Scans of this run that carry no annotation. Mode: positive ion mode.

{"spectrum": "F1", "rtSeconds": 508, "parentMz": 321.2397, "mz": [110.0617,111.1124,118.9639,169.0510,170.9908,175.1440,232.1760,258.1039,267.1720,279.1467,293.1060,316.0935,319.2192,321.2362], "intensity": [18,12,14,13,13,20,18,14,13,14,16,16,21,100]}

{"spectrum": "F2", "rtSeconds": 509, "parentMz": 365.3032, "mz": [88.1122,123.0432,137.0612,165.0915,167.0342,223.0959,239.0905,295.1485,319.2310,347.2928,348.2658,363.2488,363.2898,365.3065], "intensity": [4,100,9,4,6,5,13,4,11,36,6,8,8,62]}

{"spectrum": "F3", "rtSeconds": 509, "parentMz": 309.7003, "mz": [97.9902,230.1509,239.1559,248.1611,257.1708,266.1685,286.6871,287.1854,295.6910,298.1926,298.6926,299.1963,307.1991,307.7007], "intensity": [8,14,30,33,12,11,9,8,8,100,32,12,25,9]}

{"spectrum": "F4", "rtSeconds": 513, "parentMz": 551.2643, "mz": [393.2065,407.2250,408.2259,421.1999,423.2533,435.2171,436.2275,451.2459,495.2759,496.2758,508.2459,523.2689,524.2747,551.2639], "intensity": [3,4,4,3,2,4,3,5,7,2,6,11,4,100]}

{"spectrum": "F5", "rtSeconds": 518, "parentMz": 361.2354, "mz": [85.0964,93.0185,150.1190,179.9608,181.0045,199.0595,222.0517,223.0915,239.0858,326.1296,340.7203,342.2599,359.2160,361.2353], "intensity": [3,3,3,3,3,3,3,6,4,4,3,3,3,100]}

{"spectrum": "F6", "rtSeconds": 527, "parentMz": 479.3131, "mz": [97.0629,162.0243,187.0332,219.1788,283.1719,308.3334,327.1949,337.2005,340.2358,461.3144,477.2851,477.3314,477.3845,479.3126], "intensity": [3,2,3,3,7,2,3,2,3,2,4,6,4,100]}

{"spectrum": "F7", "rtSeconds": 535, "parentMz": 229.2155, "mz": [83.0856,84.0906,85.1019,89.0587,97.0635,97.1030,103.0812,119.9730,125.1329,131.0843,185.0727,199.1617,210.0491,229.2130], "intensity": [17,10,15,19,12,11,12,10,11,10,11,12,9,100]}

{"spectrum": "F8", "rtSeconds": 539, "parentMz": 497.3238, "mz": [75.0442,97.1026,98.9825,111.1143,140.0685,155.0097,173.0204,229.0445,230.0485,325.3083,423.2833,495.3071,495.3408,497.3251], "intensity": [3,5,15,2,4,100,30,48,3,6,7,5,8,79]}

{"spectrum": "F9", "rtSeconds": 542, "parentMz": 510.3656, "mz": [142.0262,147.1127,161.1342,175.1501,201.1649,203.1790,215.1779,255.2102,341.3030,365.3210,366.3288,369.3516,370.3492,508.4142], "intensity": [100,8,6,6,10,7,10,6,10,81,18,50,11,17]}

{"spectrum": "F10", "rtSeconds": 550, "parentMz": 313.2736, "mz": [77.0793,81.0673,85.1000,113.1335,125.0945,145.0848,149.0578,175.1530,256.2566,272.2951,275.2560,288.8976,293.1744,313.2699], "intensity": [7,11,10,8,8,8,6,7,9,19,11,7,6,100]}

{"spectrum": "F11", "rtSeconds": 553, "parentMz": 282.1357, "mz": [121.0988,214.1010,215.1095,222.1161,235.1271,237.2195,241.1218,243.1176,246.1320,249.1407,252.1251,253.1305,264.1203,282.1354], "intensity": [8,26,25,47,9,15,32,24,8,12,100,9,39,66]}

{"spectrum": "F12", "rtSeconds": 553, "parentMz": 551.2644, "mz": [104.1079,131.0693,132.0733,184.0705,211.0378,421.2028,423.2487,435.2104,463.2105,495.2704,523.2695,524.2711,549.2534,551.2650], "intensity": [5,34,6,23,6,6,8,5,6,6,12,5,15,100]}

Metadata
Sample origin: Mus musculus
Acquired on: maXis
Sample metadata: material: feces; treatment: saline, Streptococcus
Title: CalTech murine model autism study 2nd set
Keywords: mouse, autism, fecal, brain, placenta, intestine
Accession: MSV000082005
